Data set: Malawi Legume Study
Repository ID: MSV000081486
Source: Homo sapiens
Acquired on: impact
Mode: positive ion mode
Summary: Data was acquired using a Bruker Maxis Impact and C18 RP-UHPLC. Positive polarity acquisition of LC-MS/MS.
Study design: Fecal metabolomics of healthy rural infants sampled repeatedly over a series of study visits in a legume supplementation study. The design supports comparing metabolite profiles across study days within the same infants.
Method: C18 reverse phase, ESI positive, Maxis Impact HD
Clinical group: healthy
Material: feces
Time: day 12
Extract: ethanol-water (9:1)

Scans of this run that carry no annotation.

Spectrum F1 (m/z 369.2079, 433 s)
M/Z  Int. (%)
105.0728  32
130.0432  29
130.0680  37
137.0302  28
142.9471  31
145.1029  28
161.1308  54
164.9576  30
173.1354  44
190.1003  31
215.1847  40
249.1849  34
367.2654  75
369.2068  100

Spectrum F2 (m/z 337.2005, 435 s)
M/Z  Int. (%)
77.0421  27
83.0856  24
110.0739  33
144.0065  22
155.0654  25
185.0134  61
207.1322  23
217.0717  25
285.1182  23
319.1737  23
335.1223  24
335.1665  51
335.2850  32
335.3392  100

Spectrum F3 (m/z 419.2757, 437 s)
M/Z  Int. (%)
87.0430  7
109.1012  7
119.0861  7
130.9982  7
147.0457  7
149.0252  8
186.0719  8
267.2585  7
282.1325  9
291.1749  9
350.3041  10
359.1918  9
417.2785  8
419.2763  100

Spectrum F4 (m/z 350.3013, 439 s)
M/Z  Int. (%)
83.0878  3
95.0800  2
111.0456  4
161.1325  3
194.1590  3
272.0081  4
303.2465  2
324.2858  2
332.2207  2
333.2999  3
334.2741  3
348.2602  3
348.2922  4
350.3013  100

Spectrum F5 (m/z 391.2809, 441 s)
M/Z  Int. (%)
86.0352  3
111.0431  5
156.0123  3
217.0694  3
303.2014  5
321.3258  5
345.2075  14
363.2216  5
364.2305  4
385.3486  4
388.2479  4
389.2505  4
389.2999  9
391.2821  100

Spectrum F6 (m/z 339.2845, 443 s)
M/Z  Int. (%)
85.0689  3
93.0711  4
109.1006  4
116.0740  5
121.0999  4
125.0722  4
213.1859  4
247.2381  4
282.3048  3
283.0251  4
329.1288  3
337.1040  48
337.2686  6
339.2825  100

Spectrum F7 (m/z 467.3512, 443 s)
M/Z  Int. (%)
146.0607  11
159.0906  24
188.0695  46
189.0743  10
205.0985  40
294.3131  51
295.3176  12
312.3288  23
425.2995  11
448.3163  16
449.3362  19
450.3443  11
451.3315  13
467.3447  100

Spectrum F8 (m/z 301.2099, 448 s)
M/Z  Int. (%)
85.1046  2
86.1066  2
89.0622  1
110.1068  1
222.2237  1
239.2313  2
240.2399  8
257.2467  5
258.2487  23
259.2525  5
276.2592  10
278.2690  1
282.2771  2
301.2099  100

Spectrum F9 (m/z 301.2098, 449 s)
M/Z  Int. (%)
100.1211  2
103.0748  4
104.0796  4
109.1026  2
152.1520  2
239.2328  2
240.2380  7
257.2501  5
258.2482  32
259.2497  6
276.2588  7
277.2618  4
282.2723  3
301.2099  100

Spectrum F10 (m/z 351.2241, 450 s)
M/Z  Int. (%)
82.0768  7
136.0403  7
175.9965  10
179.1439  8
201.1264  10
205.0713  7
220.1775  8
249.1184  11
264.2625  7
290.2554  10
331.3048  14
332.2796  8
349.3041  7
351.2259  100

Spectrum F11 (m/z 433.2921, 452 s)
M/Z  Int. (%)
120.0812  36
121.0834  9
166.0629  4
166.0844  37
167.0895  14
168.0916  3
176.0846  3
266.2533  3
279.2321  5
365.2982  4
431.2730  4
431.3351  8
431.4004  7
433.2905  100

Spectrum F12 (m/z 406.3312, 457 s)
M/Z  Int. (%)
95.0598  24
98.9876  43
189.0531  20
194.1121  20
212.1571  27
269.2234  22
303.2313  61
306.2739  26
311.3280  22
324.2837  22
339.2183  83
360.3179  100
389.3813  35
404.3361  21

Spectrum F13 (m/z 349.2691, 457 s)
M/Z  Int. (%)
121.1084  6
123.1156  6
271.7485  9
291.1555  6
307.2862  4
321.3689  12
333.3231  4
334.1779  6
347.3385  6
349.2696  100

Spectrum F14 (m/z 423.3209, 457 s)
M/Z  Int. (%)
85.0298  4
140.0488  4
154.9795  5
155.0108  9
179.0923  5
221.0620  4
237.0601  4
273.2137  6
282.1388  6
363.2478  4
401.3087  4
421.2227  9
421.2898  35
423.3230  100

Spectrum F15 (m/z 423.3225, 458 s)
M/Z  Int. (%)
83.0890  5
130.0646  2
133.0617  3
146.9842  3
155.0087  4
227.1785  4
236.2243  2
236.2371  3
282.1367  3
321.1420  3
383.2867  3
421.2293  9
421.2965  15
423.3224  100

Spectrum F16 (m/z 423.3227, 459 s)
M/Z  Int. (%)
85.0303  4
95.0848  3
109.0992  3
127.0183  3
132.1000  4
155.0092  9
236.2363  12
252.1241  4
254.2410  4
381.2961  8
408.3860  6
421.2341  6
421.2960  15
423.3221  100

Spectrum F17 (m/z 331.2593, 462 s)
M/Z  Int. (%)
83.0847  5
93.0513  5
107.0866  5
113.0635  4
121.0653  6
126.0985  5
172.0845  5
237.1119  4
250.2518  4
260.1531  6
283.2567  4
329.0786  5
329.1584  4
331.2558  100

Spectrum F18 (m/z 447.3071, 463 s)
M/Z  Int. (%)
122.0258  4
132.1017  4
147.1228  4
151.0961  4
176.1389  4
223.0879  4
245.9462  4
255.1770  4
332.3417  4
444.3833  4
445.2574  4
445.3254  7
445.4181  4
447.3056  100

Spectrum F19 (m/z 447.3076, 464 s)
M/Z  Int. (%)
100.0792  3
120.0863  4
163.1124  3
169.0476  3
223.1390  3
271.2149  4
287.2371  3
337.2940  4
369.3292  3
411.3260  4
412.3380  4
445.2939  5
445.3816  3
447.3064  100

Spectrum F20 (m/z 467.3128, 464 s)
M/Z  Int. (%)
159.0889  5
179.0682  5
294.3118  16
295.3217  4
310.2288  4
339.2291  100
340.2337  18
407.2699  6
407.3032  5
467.3116  45

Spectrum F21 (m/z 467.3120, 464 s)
M/Z  Int. (%)
310.2228  4
339.2287  100
340.2311  29
407.2921  6
467.3135  62

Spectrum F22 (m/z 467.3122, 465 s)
M/Z  Int. (%)
165.0520  4
294.3170  7
310.2279  5
339.2294  100
340.2307  20
341.2315  4
407.2869  7
467.3111  61

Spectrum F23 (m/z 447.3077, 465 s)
M/Z  Int. (%)
111.1173  2
120.0014  2
123.1146  2
139.1319  2
146.0876  3
189.0875  2
247.1659  2
315.2222  2
337.2745  3
409.3079  2
427.3173  2
445.3009  4
445.3331  3
447.3072  100

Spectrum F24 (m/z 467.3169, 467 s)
M/Z  Int. (%)
149.1418  8
224.2436  8
294.3190  23
295.3154  10
313.2690  8
339.2286  100
340.2400  13
357.2426  16
368.2637  9
407.2999  14
408.2966  12
425.3048  10
465.2985  8
467.3106  80

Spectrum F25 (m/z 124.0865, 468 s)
M/Z  Int. (%)
123.0938  13
123.9691  7
124.0266  4
124.0868  100

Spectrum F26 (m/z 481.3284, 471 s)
M/Z  Int. (%)
165.0888  6
339.2281  100
340.2301  24
479.3146  4
481.3283  34

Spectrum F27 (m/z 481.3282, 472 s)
M/Z  Int. (%)
165.0882  7
339.2282  100
340.2320  24
481.3272  36

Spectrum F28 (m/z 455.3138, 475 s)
M/Z  Int. (%)
85.0300  8
85.1098  10
151.0350  14
161.1294  10
237.2216  8
282.2753  18
312.2471  11
313.2689  11
330.2484  27
341.2444  42
342.2573  13
395.2916  28
438.3426  8
455.3162  100

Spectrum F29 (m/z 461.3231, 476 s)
M/Z  Int. (%)
125.1328  4
147.1187  5
227.1832  4
245.0940  5
249.0156  4
301.2553  8
338.2934  4
370.3570  5
377.3228  5
381.3606  6
393.3477  6
405.2363  4
459.3371  10
461.3257  100

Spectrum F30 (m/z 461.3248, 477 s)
M/Z  Int. (%)
121.0677  4
121.0973  5
165.1303  4
175.1390  4
195.1358  4
207.0835  4
283.0478  4
440.3829  4
458.7517  5
459.2847  6
459.3396  9
459.3961  6
459.4150  6
461.3262  100

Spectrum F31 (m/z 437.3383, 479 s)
M/Z  Int. (%)
95.0869  7
120.0876  9
124.0748  8
139.1344  7
207.1711  8
228.0878  8
285.1924  7
392.3517  7
419.3441  27
421.3532  8
435.2697  8
435.3217  24
435.3853  15
437.3384  100

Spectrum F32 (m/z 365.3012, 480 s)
M/Z  Int. (%)
365.1271  1
365.1900  1
365.3012  100

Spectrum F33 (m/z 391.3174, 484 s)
M/Z  Int. (%)
84.9374  2
85.0326  3
89.0612  3
98.0602  2
149.0214  3
167.0322  2
175.1522  3
266.1106  3
310.3216  3
358.2026  3
367.2517  3
379.3119  4
389.2955  3
391.3163  100

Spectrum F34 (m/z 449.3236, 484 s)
M/Z  Int. (%)
117.0721  4
141.9431  7
163.0614  6
187.0382  4
201.1663  6
215.1442  5
255.2197  5
392.2874  4
396.3352  5
416.2778  4
433.3948  4
447.2691  20
447.4169  14
449.3239  100

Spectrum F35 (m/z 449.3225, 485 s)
M/Z  Int. (%)
123.1155  2
183.1161  2
187.0362  6
209.1302  2
247.2365  2
347.2911  2
377.3121  2
391.2784  2
430.3010  2
434.3891  2
447.2881  10
447.3854  2
447.4351  2
449.3255  100

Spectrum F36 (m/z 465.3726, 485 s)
M/Z  Int. (%)
147.9822  4
151.1505  4
155.0101  5
294.3177  4
325.3072  6
341.2442  8
347.0385  4
400.2263  4
444.3727  4
445.3718  5
463.2003  5
463.3192  45
463.4188  7
465.3667  100

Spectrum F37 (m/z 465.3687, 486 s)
M/Z  Int. (%)
97.1061  4
143.0819  4
176.1117  4
199.0318  4
319.1590  4
341.2451  7
341.3021  12
448.3233  4
462.3449  4
463.2549  5
463.3193  41
463.3491  50
463.4435  4
465.3698  100

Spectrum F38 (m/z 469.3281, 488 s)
M/Z  Int. (%)
165.0513  4
181.0846  4
341.2433  100
342.2491  16
409.3066  7
469.3297  61

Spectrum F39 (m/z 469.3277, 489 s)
M/Z  Int. (%)
155.0100  5
294.3146  4
312.2366  6
341.2433  100
342.2449  22
343.2532  7
409.3145  6
466.3245  5
466.8127  4
467.3488  7
469.3273  75

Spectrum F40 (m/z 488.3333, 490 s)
M/Z  Int. (%)
121.0964  8
133.0877  13
195.1234  6
210.1245  7
229.0774  7
239.1137  7
242.7331  7
431.3319  6
446.2974  8
485.2971  6
485.3582  7
486.3477  10
486.4636  7
488.3298  100

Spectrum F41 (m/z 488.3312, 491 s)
M/Z  Int. (%)
89.0615  9
111.1165  6
144.0925  6
165.0889  25
182.0466  8
351.2010  7
352.6918  6
427.2663  7
429.2495  8
446.7554  11
485.3396  9
486.3559  10
486.4511  8
488.3384  100

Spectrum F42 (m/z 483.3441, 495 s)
M/Z  Int. (%)
165.0892  9
341.2447  100
342.2488  32
383.2892  5
423.3245  4
464.2868  4
483.3425  32

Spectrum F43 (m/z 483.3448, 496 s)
M/Z  Int. (%)
165.0871  8
341.2436  100
342.2479  27
483.3443  30

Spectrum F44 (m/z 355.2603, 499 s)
M/Z  Int. (%)
105.0723  18
123.1129  11
171.1203  13
184.0736  11
196.1243  10
199.1409  8
199.9629  8
213.1587  10
216.0753  10
227.2043  17
247.1574  9
262.9997  8
353.1977  10
355.2636  100

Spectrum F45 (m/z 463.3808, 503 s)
M/Z  Int. (%)
95.0511  21
139.0761  18
147.9629  13
151.0734  14
165.0893  17
177.0912  16
189.1622  17
243.2155  14
294.3209  14
361.3071  13
379.7570  13
445.3614  28
461.3318  23
463.3769  100

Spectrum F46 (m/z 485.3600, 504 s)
M/Z  Int. (%)
255.1998  2
341.2443  42
341.2956  2
342.2468  5
423.3174  3
424.3420  2
482.4014  2
483.3423  24
483.3903  2
485.3588  100

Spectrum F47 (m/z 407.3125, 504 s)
M/Z  Int. (%)
95.0873  11
121.1023  13
123.1207  11
125.0947  10
173.1304  9
181.0977  9
227.1762  9
386.7810  16
388.2791  10
395.7548  20
396.1813  10
405.2245  23
405.3439  22
407.3115  100

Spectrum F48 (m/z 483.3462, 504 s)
M/Z  Int. (%)
162.1137  4
165.0900  9
313.2686  7
326.2903  4
341.2444  100
342.2451  19
423.3231  6
483.3443  52

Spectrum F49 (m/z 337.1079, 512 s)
M/Z  Int. (%)
85.1013  8
97.1002  4
141.1300  3
151.0384  3
161.0793  3
166.1737  4
227.1442  3
268.2679  7
304.1752  4
317.2889  4
321.3245  4
335.1559  4
335.3134  4
337.1035  100

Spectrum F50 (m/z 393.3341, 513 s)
M/Z  Int. (%)
137.0821  7
137.1324  7
147.0778  8
147.1096  5
149.0184  7
155.0069  8
159.1024  6
171.1157  7
199.1461  5
205.0331  7
227.2099  9
256.9899  7
265.1911  7
393.3342  100

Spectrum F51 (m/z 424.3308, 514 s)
M/Z  Int. (%)
81.0732  24
109.1006  6
121.1016  14
123.1204  6
136.0901  8
137.1387  12
138.1266  6
161.1350  6
164.0826  9
165.0896  100
166.0963  7
203.1058  7
205.1226  21
424.3347  83

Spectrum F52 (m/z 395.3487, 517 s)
M/Z  Int. (%)
85.1019  8
90.9792  4
96.0826  4
153.0574  4
157.1283  4
162.1380  3
181.1530  4
303.8786  6
323.2567  3
337.0983  4
393.2642  4
393.2951  6
393.3582  5
395.3514  100

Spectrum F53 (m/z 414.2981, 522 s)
M/Z  Int. (%)
149.0944  17
151.0746  15
159.1130  13
177.0928  14
201.1553  19
212.1248  12
215.1745  11
227.1798  15
239.1776  11
249.8088  11
322.2626  13
339.2726  10
396.4165  23
414.2976  100

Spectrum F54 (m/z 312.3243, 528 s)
M/Z  Int. (%)
129.0638  4
150.0855  5
151.1121  7
159.0251  5
166.1370  5
192.8040  5
210.0954  5
268.2800  5
271.2774  5
310.1319  4
312.3287  100

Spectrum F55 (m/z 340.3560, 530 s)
M/Z  Int. (%)
83.0548  5
83.0902  5
130.1204  4
139.0773  4
140.9842  5
171.1784  5
184.1679  9
214.0430  4
257.2419  4
265.2002  5
285.1318  4
300.2376  4
338.1065  13
340.3572  100

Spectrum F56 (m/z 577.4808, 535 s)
M/Z  Int. (%)
236.2319  6
254.2467  4
264.2665  9
277.2191  4
282.2764  4
293.3007  4
295.2241  13
299.2473  4
558.4863  4
574.4628  9
575.4135  12
575.4610  16
575.5902  5
577.4782  100

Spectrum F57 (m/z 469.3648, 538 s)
M/Z  Int. (%)
109.0981  8
125.0991  7
147.1237  6
183.0243  6
184.8642  6
190.9175  9
209.0790  6
217.1620  8
263.2274  9
303.7682  7
307.3065  5
327.2791  7
467.5335  7
469.3652  100

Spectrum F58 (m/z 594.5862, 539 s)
M/Z  Int. (%)
177.0514  11
233.1750  10
236.2361  77
237.2389  14
254.2453  16
255.2491  11
264.2674  84
265.2650  12
282.2789  35
317.2079  7
558.5778  12
576.5739  100
577.5782  32
578.5714  10

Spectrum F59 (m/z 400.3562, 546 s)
M/Z  Int. (%)
95.0844  2
97.0297  2
119.0794  2
174.1287  2
213.1618  2
217.0031  2
328.2770  2
344.2363  2
368.0506  3
369.0576  2
388.7631  3
390.7513  3
398.3277  3
400.3552  100

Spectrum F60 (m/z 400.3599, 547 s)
M/Z  Int. (%)
83.0918  9
112.0800  8
133.9748  8
175.1409  10
227.1249  7
255.2033  8
267.1162  7
269.2220  8
284.8123  8
288.1492  8
357.1479  9
367.1286  8
398.1677  9
400.3550  100

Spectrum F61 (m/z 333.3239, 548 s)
M/Z  Int. (%)
95.0883  9
122.0849  6
123.0924  7
131.0869  6
150.0610  5
151.1511  7
240.2610  8
253.0738  6
293.1476  7
318.3032  11
331.1786  6
331.2480  7
331.3336  6
333.3222  100

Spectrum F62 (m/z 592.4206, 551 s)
M/Z  Int. (%)
149.1043  7
311.3129  7
313.2715  10
323.2519  9
485.3415  10
489.4426  7
525.3900  9
526.3997  7
532.4719  29
533.4585  8
589.4655  16
589.5596  7
590.5532  9
592.4210  100

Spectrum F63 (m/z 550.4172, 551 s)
M/Z  Int. (%)
105.0684  17
119.0848  49
135.1150  30
145.1012  31
156.0939  18
175.1475  22
185.1322  20
195.1113  20
227.1673  17
251.1854  23
298.3434  19
458.3544  38
547.5708  20
550.4226  100

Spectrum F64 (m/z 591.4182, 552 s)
M/Z  Int. (%)
80.9501  7
82.9466  4
121.0964  6
485.5032  4
532.4700  26
533.4797  11
534.4777  6
573.4975  5
588.5541  27
588.8762  8
589.4181  9
589.4828  7
589.5455  4
591.4162  100

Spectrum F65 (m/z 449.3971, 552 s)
M/Z  Int. (%)
85.0318  3
113.0599  3
145.0144  3
187.0330  16
200.0985  3
283.1245  3
285.2398  10
339.2800  4
429.2490  3
447.2870  8
447.3494  5
447.3793  3
447.4191  10
449.3952  100

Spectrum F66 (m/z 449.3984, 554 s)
M/Z  Int. (%)
95.0489  7
95.0898  7
133.1003  7
147.0754  7
188.0400  6
205.0493  8
213.0278  9
285.2516  8
285.3311  7
286.2553  6
341.1974  6
447.2932  17
447.3447  9
449.3935  100

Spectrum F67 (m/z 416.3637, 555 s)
M/Z  Int. (%)
83.0870  9
121.1003  7
135.0823  11
150.0682  13
151.0743  100
152.0812  8
153.0740  7
177.0895  12
191.1046  19
205.1207  6
215.1738  6
414.3015  5
414.4416  5
416.3624  71

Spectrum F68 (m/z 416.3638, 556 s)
M/Z  Int. (%)
150.0644  8
151.0747  85
152.0791  8
177.0880  5
191.1037  22
192.1093  4
205.1184  6
414.3000  5
416.3650  100

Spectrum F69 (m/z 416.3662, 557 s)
M/Z  Int. (%)
131.0539  10
138.0673  10
149.1364  10
150.0655  18
151.0758  88
153.0827  11
177.0881  20
177.1642  10
396.4260  10
397.3433  11
414.3004  20
414.3615  12
414.4318  15
416.3641  100

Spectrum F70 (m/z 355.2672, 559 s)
M/Z  Int. (%)
117.0672  6
119.0860  11
145.1016  8
167.1129  8
171.1112  8
174.9891  6
201.1649  8
229.1635  7
254.1979  9
261.1838  8
313.2169  6
319.2356  7
337.2655  9
355.2660  100

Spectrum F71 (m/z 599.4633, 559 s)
M/Z  Int. (%)
95.0869  5
131.0830  4
171.0154  4
279.1659  4
297.1297  7
317.2045  15
319.2093  7
325.2226  4
363.1621  4
410.2219  4
534.4813  4
596.5856  9
597.4551  8
599.4663  100

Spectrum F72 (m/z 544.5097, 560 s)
M/Z  Int. (%)
139.0112  9
252.2709  24
264.2293  10
264.2666  100
265.2672  41
282.2807  29
283.2794  11
387.2991  9
492.4754  8
526.5017  15
530.5731  9
541.4248  52
542.4355  13
544.5148  72

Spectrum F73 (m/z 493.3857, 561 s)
M/Z  Int. (%)
107.9713  3
171.0435  3
187.0338  4
189.0442  3
225.1777  4
236.2381  3
259.9156  3
270.3353  5
381.2604  16
382.2663  10
395.2654  4
470.6867  3
475.4032  3
493.3861  100

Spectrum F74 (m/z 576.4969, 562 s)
M/Z  Int. (%)
123.0761  6
123.1236  6
135.1226  6
237.1129  6
279.2275  8
312.3271  5
443.8723  12
560.5894  6
573.4470  21
574.1011  6
574.3151  6
574.4775  74
574.5284  18
576.4893  100

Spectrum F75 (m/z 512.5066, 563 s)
M/Z  Int. (%)
81.0733  13
238.2478  10
254.2885  13
256.2638  28
266.2840  24
267.2871  12
283.2575  11
284.2917  45
285.2989  11
302.2992  10
494.4328  10
494.4926  76
495.4995  40
512.5031  100

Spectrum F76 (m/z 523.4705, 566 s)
M/Z  Int. (%)
184.0752  8
236.2311  10
237.2375  10
250.2081  11
250.2491  100
251.2517  18
264.2699  32
268.2625  10
270.2347  10
488.4821  10
506.4893  99
507.4988  23
521.4160  7
523.4713  62

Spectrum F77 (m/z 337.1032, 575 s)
M/Z  Int. (%)
117.9609  8
133.1031  7
137.0582  9
137.1292  5
151.0946  6
201.0824  8
268.1522  5
283.1056  6
335.1230  7
335.1495  7
335.2107  11
335.2506  6
335.3114  6
337.1014  100

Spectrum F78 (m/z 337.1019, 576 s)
M/Z  Int. (%)
107.0846  4
150.1035  4
206.1133  4
217.0134  4
224.1464  4
225.1278  3
279.2698  3
283.1607  4
321.3099  4
322.2462  4
335.1446  3
335.2210  11
335.2769  3
337.1042  100

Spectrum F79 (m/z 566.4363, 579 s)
M/Z  Int. (%)
162.1308  10
189.1653  11
210.1260  16
220.1691  10
228.1732  21
261.1476  11
264.2695  22
279.1984  11
282.2782  9
318.2186  18
359.2664  16
470.3750  10
564.5311  18
566.4321  100

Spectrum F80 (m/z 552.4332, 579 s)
M/Z  Int. (%)
133.1054  4
135.1163  4
159.1126  5
209.1212  5
264.2680  5
297.3304  4
298.3467  9
460.3596  5
461.3741  5
538.5197  7
550.6286  100
552.4277  7

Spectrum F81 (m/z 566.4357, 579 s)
M/Z  Int. (%)
190.1570  9
197.1167  4
224.1401  6
228.1747  7
254.1889  6
264.1748  6
280.2044  9
310.2267  4
326.2714  5
359.2671  6
364.2604  4
563.3918  7
564.5345  7
566.4346  100

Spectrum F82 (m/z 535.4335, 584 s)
M/Z  Int. (%)
236.2359  4
252.2668  10
264.2668  100
265.2693  12
282.2782  14
502.4977  6
520.5074  48
521.5123  8

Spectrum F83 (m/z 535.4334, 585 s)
M/Z  Int. (%)
236.2357  5
252.2670  10
264.2671  100
265.2706  13
282.2780  16
502.4968  6
520.5081  50
521.5122  9

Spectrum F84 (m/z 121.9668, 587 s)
M/Z  Int. (%)
82.0706  8
121.9664  100

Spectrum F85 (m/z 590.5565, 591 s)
M/Z  Int. (%)
264.2660  71
265.2629  7
305.2451  12
572.5448  43
573.5375  16
574.5498  7
585.5689  7
587.4693  28
587.5237  100
588.3857  9
588.4634  15
588.5234  32
588.8734  7
590.5599  7

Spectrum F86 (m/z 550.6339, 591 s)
M/Z  Int. (%)
171.1161  4
238.2523  3
264.2537  4
282.1945  3
283.2916  4
297.3401  4
298.3393  5
403.2979  3
532.5151  4
547.5381  12
548.0277  3
548.4473  3
548.5229  3
550.6270  100

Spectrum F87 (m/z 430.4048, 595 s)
M/Z  Int. (%)
85.0242  5
121.1015  5
135.1173  6
174.1326  5
233.1572  7
290.2119  8
295.2373  5
345.2180  4
392.0501  4
427.3973  8
428.3220  5
428.3672  8
428.4764  5
430.4041  100

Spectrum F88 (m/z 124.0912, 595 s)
M/Z  Int. (%)
83.0650  77
107.0571  100

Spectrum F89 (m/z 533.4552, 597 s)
M/Z  Int. (%)
264.2739  19
277.2024  9
282.2794  12
332.2976  9
347.3557  10
369.9539  9
383.2753  9
513.0153  12
530.4338  11
530.8469  10
531.3115  11
531.3828  35
531.4901  10
533.4614  100

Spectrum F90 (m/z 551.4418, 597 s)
M/Z  Int. (%)
133.0995  4
177.1527  4
264.2683  9
278.2882  8
286.2767  4
296.2955  5
298.3466  15
299.2565  3
327.2274  5
516.4785  4
534.5277  14
535.5291  7
548.3488  3
551.4400  100

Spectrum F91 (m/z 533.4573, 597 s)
M/Z  Int. (%)
151.1524  8
282.3054  6
296.0945  5
306.2588  8
464.9973  5
514.4532  14
515.4552  9
521.6478  5
530.3550  7
531.3853  16
531.4814  6
531.5366  10
531.6152  5
533.4600  100
